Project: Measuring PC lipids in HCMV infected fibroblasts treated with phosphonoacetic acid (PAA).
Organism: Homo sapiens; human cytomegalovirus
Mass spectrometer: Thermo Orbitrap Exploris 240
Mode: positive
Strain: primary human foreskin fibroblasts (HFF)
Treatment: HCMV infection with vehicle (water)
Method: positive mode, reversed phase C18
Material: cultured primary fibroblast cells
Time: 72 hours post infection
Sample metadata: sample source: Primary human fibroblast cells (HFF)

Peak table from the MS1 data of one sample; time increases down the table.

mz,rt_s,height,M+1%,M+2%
506.4411,328,2.9e5,-,-
520.4568,328,2.3e5,-,-
571.4289,328,2.2e5,-,-
433.3522,328,2.0e5,-,-
328.3211,328,1.9e5,-,-
635.4885,328,1.3e5,-,-
908.2585,328,7.5e4,-,-
471.3080,329,3.3e5,-,-
508.3757,329,1.5e5,-,-
560.8710,329,1.2e5,-,-
384.3473,330,4.9e5,31,-
485.4675,330,4.1e5,-,-
483.3467,330,2.1e5,43,-
256.0460,330,1.8e5,-,-
700.2532,330,8.1e4,-,-
337.2714,331,2.2e5,-,-
549.4158,331,1.8e5,-,-
289.2098,331,7.4e4,-,-
443.4207,332,2.5e5,-,-
527.4030,332,1.7e5,-,-
321.3152,332,1.1e5,-,-
334.3315,333,2.8e5,-,-
282.2217,333,2.6e5,-,-
486.4711,333,1.7e5,-,-
696.5164,333,1.5e5,-,-
214.2165,334,1.9e5,-,-
362.9262,334,1.4e5,-,-
662.4998,334,1.4e5,-,-
481.3985,334,1.3e5,-,-
492.8835,334,1.3e5,-,-
310.2310,335,1.9e5,-,-
692.4859,336,4.5e5,-,-
343.3207,338,8.4e5,-,-
406.3288,338,5.6e5,-,-
360.3471,338,4.3e5,-,-
432.4049,339,7.4e5,-,-
446.4205,339,6.5e5,-,-
407.2941,339,6.1e5,-,-
443.2678,339,5.5e5,-,-
755.5795,339,5.2e5,-,-
564.4256,339,4.2e5,-,-
610.1843,339,2.8e5,-,-
592.4568,340,4.0e5,-,-
832.2398,340,3.6e5,-,-
202.1802,340,3.4e5,-,-
826.7312,341,4.4e5,-,-
439.4618,341,2.6e5,-,-
578.4414,343,5.5e5,-,-
702.2132,343,4.5e5,-,-
507.3872,343,7.7e5,-,-
235.1692,344,4.7e5,-,-
520.3995,344,3.9e5,-,-
491.3928,345,3.3e5,-,-
441.3548,346,8.1e5,-,-
495.4136,347,6.5e5,-,-
906.5720,347,4.5e5,-,-
437.3455,347,3.7e5,-,-
750.5587,348,4.2e5,-,-
801.5977,348,3.2e5,-,-
423.3268,348,2.4e5,-,-
425.4461,349,3.4e5,-,-
310.2311,349,3.2e5,-,-
748.5486,351,7.1e5,-,-
549.2406,351,3.8e5,-,-
546.4150,351,3.7e5,-,-
493.4237,351,3.2e5,-,-
560.4305,352,3.8e5,-,-
481.3982,353,4.6e5,-,-
422.3263,353,4.5e5,-,-
202.1801,353,3.5e5,-,-
625.0482,353,2.1e5,-,-
532.3995,354,4.1e5,-,-
439.4619,354,3.2e5,-,-
834.2397,354,2.9e5,-,-
550.4102,355,2.5e5,-,-
430.3889,356,8.1e5,-,-
458.4202,356,6.7e5,-,-
436.3419,356,6.7e5,-,-
259.1903,356,4.1e5,-,-
544.4357,356,3.1e5,-,-
311.2944,356,2.0e5,-,-
783.5744,357,7.6e5,-,-
345.3363,357,5.0e5,-,-
685.2033,357,3.6e5,-,-
388.3417,357,2.8e5,-,-
369.3515,358,7.8e5,-,-
444.4046,358,4.3e5,-,-
237.1638,358,4.0e5,-,-
219.1744,358,2.9e5,-,-
566.4411,359,6.7e5,-,-
821.5215,359,4.5e5,-,-
216.1958,359,2.2e5,-,-
1197.6844,360,7.8e5,53,-
312.3261,360,6.9e5,-,-
490.3159,360,5.5e5,-,-
722.5322,360,4.1e5,-,-
532.4357,360,3.5e5,-,-
506.3393,360,2.7e5,-,-
806.5527,361,7.5e5,-,-
431.2375,361,6.2e5,-,-
520.3994,361,3.6e5,-,-
548.3859,361,3.2e5,-,-
562.4018,361,3.2e5,-,-
200.2009,363,4.7e5,-,-
606.4496,364,3.5e5,-,-
367.2632,364,2.6e5,-,-
592.4572,364,2.4e5,-,-
491.3924,364,1.9e5,-,-
360.3236,365,3.9e5,-,-
734.5326,365,2.8e5,-,-
439.4620,365,2.7e5,-,-
650.4753,366,6.7e5,-,-
673.5273,367,8.0e5,46,-
558.4722,367,2.6e5,-,-
718.5376,367,2.3e5,-,-
760.5494,367,1.3e5,-,-
467.4935,368,3.6e5,-,-
1044.6450,368,2.2e5,-,-
1022.6621,368,2.1e5,64,-
230.2115,368,1.5e5,-,-
719.5697,368,3.1e5,57,-
311.2582,368,2.7e5,-,-
282.2217,368,2.1e5,-,-
497.3815,368,1.6e5,-,-
764.5434,369,6.9e5,38,-
769.4991,369,6.0e5,-,-
812.5438,369,3.9e5,36,-
747.5164,369,3.4e5,71,-
834.5934,369,2.3e5,-,-
736.5456,369,1.4e5,-,-
518.3833,369,1.2e5,-,-
591.4365,370,8.0e5,-,-
934.6404,370,5.8e5,69,-
453.4777,370,4.3e5,-,-
556.2551,370,3.4e5,-,-
791.4806,370,3.4e5,-,-
274.2741,370,1.7e5,-,-
756.6505,370,1.7e5,-,-
728.5611,370,1.7e5,-,-
624.2352,370,1.4e5,-,-
927.4571,370,1.4e5,-,-
362.9262,370,1.4e5,-,-
492.8838,370,1.1e5,-,-
520.4359,371,4.8e5,-,-
506.4201,371,4.2e5,47,-
774.5643,371,2.8e5,-,-
687.5589,371,2.4e5,-,-
661.5278,371,2.1e5,-,-
405.2997,371,1.7e5,-,-
586.4378,371,1.6e5,-,-
706.5382,371,1.3e5,-,-
611.1850,371,1.3e5,-,-
833.2411,373,2.7e5,-,-
419.3157,374,5.9e5,34,-
549.4875,374,4.6e5,41,-
850.2508,374,3.3e5,79,65
865.4969,374,2.9e5,59,-
698.4717,374,2.0e5,-,-
409.3104,374,1.7e5,-,-
424.8966,374,1.2e5,-,-
826.5435,375,7.3e5,49,-
831.4990,375,5.2e5,70,-
809.5176,375,4.2e5,-,-
821.5318,375,3.9e5,41,-
853.4816,375,2.6e5,-,-
843.6674,375,2.4e5,-,-
859.4854,375,1.4e5,-,-
762.5645,375,1.4e5,-,-
294.9388,375,1.3e5,-,-
790.5595,376,7.5e5,46,-
338.2842,376,5.4e5,-,-
625.3815,376,4.4e5,40,-
1040.6728,376,4.1e5,-,-
773.5315,376,3.0e5,58,-
684.4552,376,2.9e5,39,-
1062.6552,376,2.6e5,-,-
817.4975,376,1.7e5,-,-
818.5003,376,1.5e5,-,-
521.4392,376,1.4e5,-,-
664.4572,376,9.7e4,-,-
795.5144,377,5.5e5,41,-
664.4909,377,2.7e5,47,-
642.4079,377,1.6e5,-,-
804.6106,377,1.5e5,-,-
699.4748,377,1.1e5,-,-
783.5149,378,2.1e5,-,-
717.5540,378,2.0e5,-,-
566.4177,378,2.0e5,-,-
716.2296,378,1.6e5,47,-
746.5333,378,1.2e5,-,-
1170.7443,379,3.9e5,66,-
778.5588,379,2.0e5,-,-
277.1798,379,1.6e5,-,-
337.2740,379,1.4e5,-,-
755.5227,379,1.3e5,-,-
491.3923,379,1.2e5,-,-
236.1726,379,1.2e5,-,-
745.4976,379,1.1e5,-,-
835.5331,380,7.3e5,51,-
879.4972,380,5.7e5,45,-
